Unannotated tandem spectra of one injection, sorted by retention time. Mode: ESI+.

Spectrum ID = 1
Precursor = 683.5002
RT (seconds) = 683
{117.091, 42}
{175.134, 44}
{186.122, 25}
{313.199, 26}
{365.137, 34}
{366.142, 43}
{380.247, 54}
{380.747, 27}
{389.254, 74}
{409.266, 77}
{409.772, 37}
{438.291, 65}
{438.794, 64}
{447.296, 100}
{467.312, 81}
{467.812, 49}
{496.333, 61}
{496.834, 38}
{503.316, 25}
{505.337, 85}
{525.354, 33}
{525.854, 28}
{554.380, 37}
{563.381, 59}
{583.395, 30}
{621.420, 63}
{679.463, 79}
{680.470, 31}
END

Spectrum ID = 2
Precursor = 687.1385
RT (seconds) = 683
{99.081, 2}
{117.091, 3}
{175.131, 2}
{233.174, 2}
{313.199, 2}
{351.226, 3}
{380.246, 5}
{389.256, 3}
{409.267, 5}
{409.770, 3}
{438.289, 6}
{438.791, 2}
{447.296, 6}
{467.312, 5}
{467.812, 3}
{487.326, 2}
{496.334, 4}
{496.830, 2}
{505.338, 4}
{525.352, 3}
{563.379, 4}
{564.380, 2}
{583.395, 2}
{621.421, 5}
{622.421, 2}
{679.463, 5}
{680.468, 2}
{687.138, 100}
END

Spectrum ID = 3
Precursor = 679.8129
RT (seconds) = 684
{117.092, 27}
{157.120, 10}
{175.133, 29}
{186.124, 12}
{233.176, 13}
{313.198, 12}
{337.106, 55}
{351.227, 13}
{365.137, 100}
{366.139, 23}
{380.246, 16}
{380.749, 14}
{389.253, 24}
{409.267, 27}
{409.773, 11}
{438.289, 17}
{438.795, 19}
{447.296, 35}
{467.312, 25}
{467.806, 14}
{496.334, 27}
{496.835, 15}
{505.336, 26}
{525.356, 11}
{563.379, 18}
{583.396, 13}
{621.420, 20}
{677.120, 11}
END

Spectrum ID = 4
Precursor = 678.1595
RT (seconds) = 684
{117.091, 14}
{157.123, 10}
{175.133, 20}
{233.173, 10}
{313.199, 11}
{337.105, 50}
{338.105, 8}
{342.222, 8}
{351.226, 11}
{365.135, 100}
{366.142, 19}
{371.239, 9}
{380.243, 14}
{380.750, 8}
{389.253, 20}
{409.270, 21}
{409.768, 11}
{429.282, 9}
{438.289, 26}
{438.795, 11}
{447.294, 30}
{467.314, 29}
{467.815, 16}
{496.330, 19}
{505.333, 21}
{525.346, 12}
{563.377, 12}
{621.425, 11}
END

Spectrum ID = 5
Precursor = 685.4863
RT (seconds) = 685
{117.090, 51}
{186.124, 26}
{233.174, 26}
{313.199, 29}
{331.209, 30}
{342.219, 31}
{371.242, 39}
{380.247, 73}
{389.253, 66}
{409.269, 80}
{409.769, 28}
{438.289, 100}
{438.790, 39}
{447.294, 98}
{467.310, 94}
{467.812, 36}
{496.333, 69}
{496.829, 32}
{505.336, 72}
{525.353, 52}
{525.858, 30}
{554.372, 40}
{563.380, 69}
{583.392, 26}
{621.419, 83}
{622.421, 29}
{679.465, 78}
{680.466, 44}
END

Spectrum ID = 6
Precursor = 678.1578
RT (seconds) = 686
{117.091, 14}
{157.104, 12}
{175.133, 16}
{186.121, 10}
{337.105, 49}
{338.107, 9}
{351.224, 13}
{365.137, 100}
{366.138, 17}
{380.247, 26}
{380.748, 13}
{389.251, 24}
{409.268, 23}
{409.769, 20}
{438.288, 38}
{438.787, 16}
{447.295, 24}
{466.297, 11}
{467.311, 27}
{467.812, 16}
{496.329, 26}
{505.338, 26}
{525.352, 20}
{525.854, 10}
{554.375, 20}
{563.380, 11}
{583.400, 10}
{621.420, 22}
END

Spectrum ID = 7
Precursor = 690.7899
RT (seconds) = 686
{203.093, 1}
{563.384, 1}
{679.462, 1}
{686.805, 9}
{687.139, 100}
{687.473, 97}
{687.710, 1}
{687.808, 59}
{688.141, 19}
{688.475, 8}
{688.805, 1}
END

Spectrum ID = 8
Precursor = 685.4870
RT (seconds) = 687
{117.091, 50}
{175.132, 31}
{186.124, 23}
{313.200, 27}
{331.211, 23}
{351.226, 28}
{371.243, 28}
{380.248, 44}
{389.252, 64}
{409.266, 65}
{409.769, 38}
{438.290, 73}
{438.792, 37}
{447.294, 82}
{467.309, 65}
{467.813, 36}
{496.333, 58}
{496.830, 30}
{505.334, 53}
{506.340, 21}
{525.351, 52}
{525.855, 28}
{554.373, 27}
{563.381, 70}
{621.422, 60}
{622.417, 22}
{679.465, 100}
{680.462, 27}
END

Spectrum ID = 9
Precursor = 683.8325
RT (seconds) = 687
{117.092, 32}
{157.103, 24}
{175.134, 27}
{186.122, 35}
{313.198, 46}
{351.228, 33}
{371.244, 34}
{380.247, 56}
{380.750, 27}
{389.252, 59}
{409.269, 77}
{409.772, 42}
{438.290, 100}
{438.794, 44}
{447.296, 97}
{467.309, 78}
{467.812, 57}
{496.333, 50}
{496.832, 35}
{505.338, 83}
{525.354, 51}
{525.856, 32}
{554.373, 36}
{554.877, 25}
{563.379, 68}
{621.423, 83}
{679.462, 71}
{680.468, 34}
END

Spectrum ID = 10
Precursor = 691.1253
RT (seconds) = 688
{174.070, 2}
{175.132, 1}
{209.030, 1}
{247.048, 1}
{249.058, 1}
{261.133, 1}
{305.088, 1}
{307.103, 1}
{365.138, 1}
{367.149, 1}
{481.231, 1}
{505.339, 2}
{563.383, 2}
{597.317, 2}
{621.425, 2}
{622.423, 1}
{655.358, 1}
{679.458, 4}
{686.804, 2}
{687.142, 14}
{687.472, 100}
{687.678, 1}
{687.806, 85}
{688.008, 1}
{688.141, 39}
{688.475, 13}
{688.819, 4}
{689.146, 2}
END

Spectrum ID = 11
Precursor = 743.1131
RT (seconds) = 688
{686.802, 59}
{687.139, 100}
{687.472, 63}
{687.808, 27}
{688.143, 8}
{688.482, 5}
END

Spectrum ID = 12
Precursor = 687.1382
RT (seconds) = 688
{117.092, 3}
{157.103, 2}
{175.133, 2}
{186.125, 2}
{313.199, 2}
{342.218, 2}
{380.248, 4}
{380.745, 2}
{389.253, 5}
{409.268, 5}
{409.769, 3}
{438.291, 6}
{438.794, 3}
{447.295, 6}
{467.310, 6}
{467.813, 3}
{496.331, 4}
{496.832, 2}
{505.336, 5}
{525.352, 3}
{525.857, 2}
{554.374, 2}
{563.380, 4}
{621.420, 4}
{622.427, 2}
{679.464, 5}
{680.471, 2}
{687.138, 100}
END

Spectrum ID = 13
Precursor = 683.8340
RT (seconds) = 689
{117.091, 51}
{157.104, 25}
{175.133, 32}
{313.200, 31}
{331.210, 31}
{351.227, 50}
{371.244, 38}
{380.247, 61}
{389.252, 73}
{409.266, 90}
{409.771, 32}
{438.286, 89}
{438.790, 47}
{447.295, 100}
{467.311, 66}
{467.811, 45}
{496.332, 74}
{496.832, 34}
{505.337, 67}
{525.353, 50}
{525.854, 30}
{554.375, 29}
{563.379, 73}
{583.393, 26}
{621.419, 66}
{622.424, 28}
{679.461, 69}
{680.470, 27}
END

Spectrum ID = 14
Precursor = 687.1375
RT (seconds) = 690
{117.091, 3}
{175.134, 2}
{186.125, 2}
{313.198, 2}
{342.221, 2}
{351.225, 2}
{380.248, 4}
{380.748, 2}
{389.253, 4}
{409.269, 4}
{409.771, 2}
{438.288, 5}
{438.791, 2}
{447.296, 6}
{467.309, 5}
{467.814, 3}
{496.331, 4}
{496.833, 2}
{505.337, 4}
{525.351, 3}
{525.855, 2}
{554.371, 2}
{563.378, 5}
{583.392, 2}
{621.420, 4}
{622.421, 2}
{679.464, 5}
{687.138, 100}
END

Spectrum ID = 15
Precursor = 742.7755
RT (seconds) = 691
{686.803, 90}
{687.136, 100}
{687.473, 66}
{687.812, 31}
{688.147, 12}
{688.469, 5}
END

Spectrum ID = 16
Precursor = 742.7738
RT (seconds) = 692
{337.106, 4}
{686.803, 84}
{687.139, 100}
{687.472, 59}
{687.809, 33}
{688.140, 10}
{688.480, 4}
END

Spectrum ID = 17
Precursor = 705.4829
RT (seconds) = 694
{115.076, 8}
{117.094, 9}
{175.139, 6}
{232.111, 11}
{365.137, 100}
{366.137, 25}
{380.241, 6}
{409.267, 16}
{438.285, 13}
{445.283, 6}
{466.303, 6}
{466.784, 5}
{467.309, 16}
{496.325, 15}
{505.332, 9}
{524.353, 6}
{554.362, 6}
{621.416, 9}
{679.457, 6}
{686.806, 6}
{687.135, 7}
{687.462, 7}
{705.476, 90}
END

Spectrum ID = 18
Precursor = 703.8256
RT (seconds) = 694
{87.046, 12}
{115.076, 8}
{117.092, 11}
{215.146, 9}
{232.117, 8}
{233.179, 11}
{351.228, 9}
{365.090, 8}
{365.139, 100}
{366.141, 19}
{380.251, 16}
{389.251, 8}
{390.252, 8}
{409.269, 8}
{409.763, 11}
{438.288, 16}
{445.281, 7}
{447.290, 11}
{466.302, 9}
{467.312, 11}
{467.808, 11}
{496.332, 20}
{496.837, 10}
{525.347, 12}
{563.380, 12}
{621.419, 15}
{622.429, 7}
{679.460, 25}
END

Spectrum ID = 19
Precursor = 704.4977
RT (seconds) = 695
{115.076, 7}
{117.090, 7}
{157.099, 8}
{233.179, 6}
{244.162, 7}
{273.186, 6}
{290.152, 6}
{365.139, 100}
{366.136, 19}
{380.242, 9}
{389.253, 12}
{409.268, 19}
{409.763, 10}
{438.290, 13}
{438.790, 7}
{447.298, 21}
{466.300, 7}
{467.312, 15}
{496.330, 15}
{505.333, 6}
{525.355, 22}
{554.374, 7}
{563.363, 10}
{564.377, 7}
{583.391, 11}
{621.420, 15}
{679.463, 13}
{686.808, 6}
END

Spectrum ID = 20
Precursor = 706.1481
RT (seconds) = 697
{117.093, 8}
{175.136, 3}
{186.127, 3}
{215.145, 3}
{273.189, 3}
{351.226, 2}
{365.137, 36}
{366.138, 11}
{379.235, 3}
{380.249, 4}
{389.254, 4}
{409.770, 3}
{438.286, 7}
{438.791, 4}
{445.279, 4}
{447.290, 6}
{467.809, 4}
{496.331, 6}
{496.835, 5}
{505.333, 6}
{525.851, 3}
{554.374, 3}
{563.380, 4}
{583.394, 3}
{621.419, 5}
{679.469, 5}
{680.467, 3}
{706.151, 100}
END

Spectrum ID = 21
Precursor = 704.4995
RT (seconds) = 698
{117.091, 16}
{175.132, 14}
{186.124, 13}
{313.199, 16}
{351.227, 13}
{365.137, 100}
{366.143, 15}
{371.240, 19}
{380.246, 25}
{389.256, 42}
{409.267, 27}
{438.290, 29}
{438.793, 22}
{447.292, 40}
{467.310, 30}
{467.814, 21}
{496.334, 39}
{496.834, 17}
{505.337, 27}
{525.358, 18}
{525.853, 14}
{554.372, 18}
{563.380, 18}
{583.896, 13}
{612.917, 12}
{621.417, 25}
{679.464, 35}
{680.469, 14}
END

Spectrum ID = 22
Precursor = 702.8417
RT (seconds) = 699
{117.092, 22}
{157.102, 24}
{175.132, 30}
{186.125, 41}
{313.197, 21}
{331.214, 24}
{365.135, 100}
{380.246, 78}
{389.255, 65}
{409.268, 50}
{409.772, 21}
{438.291, 51}
{438.791, 35}
{447.296, 71}
{448.294, 27}
{467.309, 70}
{467.815, 52}
{496.326, 54}
{496.831, 43}
{505.335, 33}
{525.346, 34}
{525.853, 24}
{554.373, 35}
{563.378, 33}
{583.895, 22}
{621.418, 48}
{679.467, 47}
{680.467, 32}
END

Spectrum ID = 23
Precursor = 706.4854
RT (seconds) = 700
{117.090, 4}
{186.124, 3}
{351.228, 2}
{365.137, 15}
{366.144, 2}
{380.249, 4}
{380.752, 2}
{389.250, 4}
{408.259, 2}
{409.266, 5}
{409.770, 4}
{438.292, 7}
{438.789, 5}
{447.293, 5}
{467.311, 7}
{467.821, 2}
{496.332, 5}
{496.832, 3}
{505.339, 6}
{525.349, 4}
{525.855, 2}
{554.377, 3}
{563.380, 5}
{583.396, 2}
{621.422, 5}
{679.460, 4}
{680.462, 3}
{706.485, 100}
END

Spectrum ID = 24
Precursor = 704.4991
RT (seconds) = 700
{117.092, 37}
{175.134, 30}
{186.124, 25}
{331.210, 23}
{351.227, 18}
{365.137, 100}
{371.243, 20}
{380.249, 28}
{389.247, 32}
{409.271, 50}
{409.770, 24}
{429.283, 22}
{437.280, 22}
{438.288, 56}
{438.792, 23}
{447.293, 45}
{467.311, 53}
{467.810, 20}
{496.330, 38}
{496.833, 19}
{505.337, 39}
{525.354, 49}
{563.378, 37}
{583.399, 19}
{583.901, 22}
{621.420, 48}
{679.462, 52}
{680.465, 19}
END

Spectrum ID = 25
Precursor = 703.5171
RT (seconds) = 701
{117.092, 51}
{157.105, 37}
{175.133, 26}
{186.125, 26}
{233.174, 30}
{313.201, 29}
{351.225, 25}
{365.138, 71}
{380.245, 44}
{380.751, 29}
{389.254, 68}
{409.269, 84}
{409.771, 38}
{438.288, 80}
{447.297, 100}
{467.310, 93}
{467.810, 34}
{496.333, 53}
{496.833, 35}
{505.334, 82}
{525.349, 62}
{525.860, 40}
{554.377, 54}
{563.376, 41}
{583.392, 48}
{621.423, 58}
{679.459, 62}
{680.466, 31}
END

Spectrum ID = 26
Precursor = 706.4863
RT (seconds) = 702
{117.092, 3}
{175.133, 2}
{186.123, 3}
{313.200, 2}
{331.208, 2}
{351.226, 3}
{365.138, 9}
{371.241, 2}
{380.247, 3}
{389.252, 4}
{409.271, 5}
{409.771, 3}
{438.290, 8}
{438.791, 3}
{447.293, 7}
{467.312, 5}
{467.809, 3}
{496.330, 6}
{496.830, 3}
{505.338, 4}
{525.351, 4}
{525.853, 2}
{554.372, 2}
{563.376, 4}
{564.385, 2}
{621.422, 5}
{679.465, 4}
{706.485, 100}
END

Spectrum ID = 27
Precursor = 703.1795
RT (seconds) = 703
{117.091, 47}
{175.131, 33}
{186.123, 30}
{233.175, 24}
{351.224, 32}
{365.137, 71}
{371.244, 26}
{380.248, 43}
{380.748, 24}
{389.249, 70}
{409.265, 69}
{409.767, 27}
{438.288, 100}
{438.790, 47}
{447.295, 75}
{467.311, 77}
{467.812, 42}
{468.310, 24}
{496.329, 62}
{496.835, 35}
{505.337, 74}
{525.351, 51}
{554.370, 30}
{554.871, 28}
{563.380, 46}
{564.373, 26}
{621.419, 47}
{679.462, 81}
END

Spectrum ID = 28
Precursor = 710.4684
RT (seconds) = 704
{365.137, 14}
{366.140, 5}
{367.144, 1}
{447.295, 1}
{563.379, 1}
{621.414, 1}
{679.460, 2}
{706.147, 2}
{706.484, 14}
{706.820, 100}
{707.031, 1}
{707.153, 63}
{707.487, 31}
{707.823, 10}
{708.159, 2}
END

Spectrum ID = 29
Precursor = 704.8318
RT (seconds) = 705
{117.091, 67}
{175.133, 37}
{186.124, 29}
{331.208, 29}
{351.223, 39}
{365.136, 100}
{371.242, 32}
{380.246, 72}
{380.750, 28}
{389.253, 81}
{390.253, 31}
{409.267, 92}
{409.768, 54}
{438.288, 96}
{438.789, 43}
{447.294, 83}
{467.309, 88}
{467.814, 43}
{496.330, 95}
{505.338, 73}
{525.351, 45}
{525.852, 28}
{554.371, 30}
{563.379, 61}
{583.393, 30}
{621.420, 77}
{679.462, 77}
{680.459, 28}
END

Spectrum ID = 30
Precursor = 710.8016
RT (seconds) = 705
{174.070, 3}
{176.069, 2}
{249.066, 2}
{261.139, 4}
{307.107, 2}
{365.139, 21}
{366.140, 8}
{367.140, 4}
{423.192, 1}
{447.287, 2}
{506.338, 2}
{539.278, 2}
{563.384, 2}
{621.419, 3}
{679.467, 3}
{706.133, 2}
{706.494, 5}
{706.819, 25}
{707.077, 2}
{707.154, 100}
{707.488, 61}
{707.724, 2}
{707.824, 25}
{708.154, 6}
{708.487, 2}
{710.806, 4}
END

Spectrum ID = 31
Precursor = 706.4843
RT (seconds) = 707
{117.091, 3}
{157.103, 2}
{186.123, 2}
{233.175, 1}
{313.198, 2}
{351.226, 2}
{365.138, 4}
{371.244, 1}
{380.248, 4}
{380.747, 1}
{389.251, 3}
{409.267, 5}
{409.769, 2}
{438.290, 6}
{438.792, 3}
{447.294, 5}
{467.311, 6}
{467.811, 3}
{496.331, 4}
{496.831, 2}
{505.336, 4}
{525.351, 3}
{554.375, 2}
{563.378, 3}
{621.418, 4}
{679.464, 5}
{680.465, 2}
{706.485, 100}
END

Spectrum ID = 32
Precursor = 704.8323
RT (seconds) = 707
{117.092, 48}
{175.131, 31}
{186.124, 30}
{313.198, 27}
{351.225, 28}
{365.137, 60}
{371.243, 26}
{380.248, 66}
{389.250, 62}
{409.270, 68}
{409.769, 31}
{438.289, 100}
{438.792, 40}
{447.292, 82}
{467.312, 92}
{467.813, 46}
{496.330, 57}
{496.834, 48}
{505.338, 54}
{525.351, 54}
{525.849, 35}
{554.372, 34}
{554.874, 34}
{563.380, 52}
{583.394, 25}
{621.419, 79}
{679.461, 76}
{680.472, 33}
END

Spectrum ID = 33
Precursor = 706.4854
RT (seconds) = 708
{117.091, 2}
{157.104, 2}
{175.134, 1}
{313.201, 2}
{351.226, 2}
{365.135, 4}
{380.248, 4}
{380.750, 1}
{389.253, 4}
{409.268, 4}
{409.766, 2}
{438.289, 5}
{438.791, 3}
{447.293, 5}
{467.311, 6}
{467.812, 2}
{496.331, 5}
{496.830, 2}
{505.339, 3}
{525.352, 4}
{554.377, 3}
{563.378, 3}
{583.392, 2}
{583.900, 1}
{621.420, 4}
{679.464, 4}
{680.465, 2}
{706.484, 100}
END

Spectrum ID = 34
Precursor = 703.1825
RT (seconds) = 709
{117.091, 57}
{157.104, 26}
{157.121, 24}
{175.132, 30}
{186.124, 29}
{313.198, 28}
{351.227, 28}
{365.139, 38}
{371.240, 29}
{380.246, 53}
{389.253, 62}
{409.268, 82}
{409.769, 43}
{438.289, 97}
{438.791, 45}
{447.293, 90}
{467.310, 100}
{467.812, 53}
{496.331, 78}
{496.833, 41}
{505.338, 71}
{525.350, 76}
{525.855, 36}
{554.369, 43}
{563.378, 76}
{621.418, 60}
{679.461, 64}
{680.462, 34}
END

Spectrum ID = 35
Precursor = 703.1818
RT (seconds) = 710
{117.091, 47}
{157.104, 30}
{186.124, 37}
{313.201, 25}
{331.209, 29}
{351.228, 38}
{365.138, 49}
{371.244, 27}
{380.248, 77}
{380.748, 26}
{389.250, 65}
{409.267, 88}
{409.767, 33}
{438.288, 100}
{438.789, 39}
{447.295, 77}
{448.300, 24}
{467.311, 81}
{467.813, 43}
{496.332, 73}
{496.832, 52}
{505.335, 68}
{525.351, 59}
{554.369, 55}
{563.381, 56}
{621.422, 63}
{679.462, 72}
{680.465, 34}
END

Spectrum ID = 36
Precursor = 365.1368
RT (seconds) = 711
{243.098, 10}
{365.138, 100}
END

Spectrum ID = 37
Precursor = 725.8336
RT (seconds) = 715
{117.090, 4}
{175.133, 7}
{342.218, 5}
{350.218, 5}
{351.225, 6}
{371.241, 4}
{409.265, 7}
{409.772, 5}
{467.300, 5}
{468.318, 5}
{496.828, 7}
{563.376, 7}
{583.393, 4}
{679.472, 5}
{706.143, 7}
{706.487, 5}
{706.825, 4}
{707.160, 6}
{725.832, 100}
END

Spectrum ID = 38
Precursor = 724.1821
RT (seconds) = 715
{117.087, 48}
{174.074, 42}
{438.288, 67}
{438.787, 60}
{447.296, 100}
{467.310, 60}
{467.810, 49}
{496.327, 86}
{496.828, 54}
{525.354, 84}
{554.369, 72}
{563.382, 52}
{621.408, 46}
{706.480, 46}
END

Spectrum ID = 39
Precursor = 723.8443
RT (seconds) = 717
{115.073, 45}
{117.090, 54}
{273.185, 44}
{313.209, 51}
{351.228, 58}
{371.737, 37}
{380.242, 79}
{389.250, 100}
{408.263, 66}
{409.264, 93}
{438.289, 55}
{438.789, 56}
{445.273, 41}
{447.298, 76}
{448.295, 52}
{467.309, 58}
{467.814, 39}
{496.330, 44}
{496.827, 55}
{505.336, 69}
{525.344, 73}
{525.853, 66}
{561.358, 44}
{563.353, 44}
{621.421, 49}
{679.468, 58}
{680.465, 47}
END

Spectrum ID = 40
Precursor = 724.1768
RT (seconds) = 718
{117.092, 69}
{215.147, 67}
{233.175, 51}
{351.728, 50}
{380.244, 66}
{390.257, 38}
{409.278, 81}
{409.768, 47}
{437.275, 39}
{438.286, 79}
{438.787, 100}
{447.294, 79}
{467.306, 92}
{496.332, 73}
{496.830, 51}
{505.328, 78}
{506.351, 44}
{554.874, 50}
{563.377, 92}
{621.417, 66}
{679.459, 66}
END

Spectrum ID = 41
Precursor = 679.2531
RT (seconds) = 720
{288.880, 4}
{290.881, 4}
{337.103, 38}
{338.107, 11}
{365.135, 100}
{366.139, 27}
{677.412, 6}
END

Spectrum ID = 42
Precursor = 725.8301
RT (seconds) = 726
{117.091, 1}
{175.129, 1}
{190.900, 1}
{313.193, 2}
{380.249, 3}
{389.254, 2}
{408.260, 1}
{409.267, 3}
{409.768, 1}
{438.283, 2}
{438.786, 1}
{447.297, 2}
{467.306, 2}
{467.812, 1}
{468.300, 1}
{487.328, 1}
{496.337, 2}
{496.835, 2}
{505.338, 2}
{525.350, 1}
{525.848, 1}
{554.374, 1}
{554.883, 1}
{563.374, 1}
{621.416, 2}
{679.463, 2}
{723.996, 1}
{725.830, 100}
END

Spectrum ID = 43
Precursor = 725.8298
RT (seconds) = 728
{117.091, 1}
{175.131, 1}
{186.124, 1}
{233.175, 1}
{273.182, 1}
{313.198, 1}
{351.226, 1}
{380.246, 2}
{389.248, 2}
{409.264, 2}
{409.765, 1}
{438.286, 3}
{438.793, 1}
{447.298, 2}
{467.309, 2}
{496.325, 2}
{505.336, 1}
{525.351, 2}
{554.374, 1}
{583.387, 1}
{583.889, 1}
{621.422, 1}
{622.425, 1}
{679.456, 3}
{680.471, 1}
{724.251, 1}
{725.829, 100}
END

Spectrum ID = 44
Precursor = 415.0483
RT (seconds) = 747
{105.033, 31}
{132.973, 2}
{149.059, 100}
{150.062, 13}
{150.983, 10}
{168.993, 5}
{176.996, 3}
{194.976, 4}
{195.009, 10}
{212.982, 12}
{220.989, 5}
{230.995, 4}
{238.959, 2}
{239.000, 23}
{239.999, 3}
{257.010, 3}
{265.015, 4}
{266.994, 2}
{283.026, 26}
{284.025, 4}
{369.042, 2}
{415.050, 2}
END

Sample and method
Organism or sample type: Homo sapiens
MS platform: maXis
Preparation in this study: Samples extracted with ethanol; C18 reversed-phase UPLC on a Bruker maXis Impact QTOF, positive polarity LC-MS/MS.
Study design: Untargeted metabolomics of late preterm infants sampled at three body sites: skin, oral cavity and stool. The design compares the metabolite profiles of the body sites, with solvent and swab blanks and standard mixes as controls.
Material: skin swab
Method: C18 RP-UPLC maXis Impact positive mode
Clinical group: healthy late preterm infant
Tags: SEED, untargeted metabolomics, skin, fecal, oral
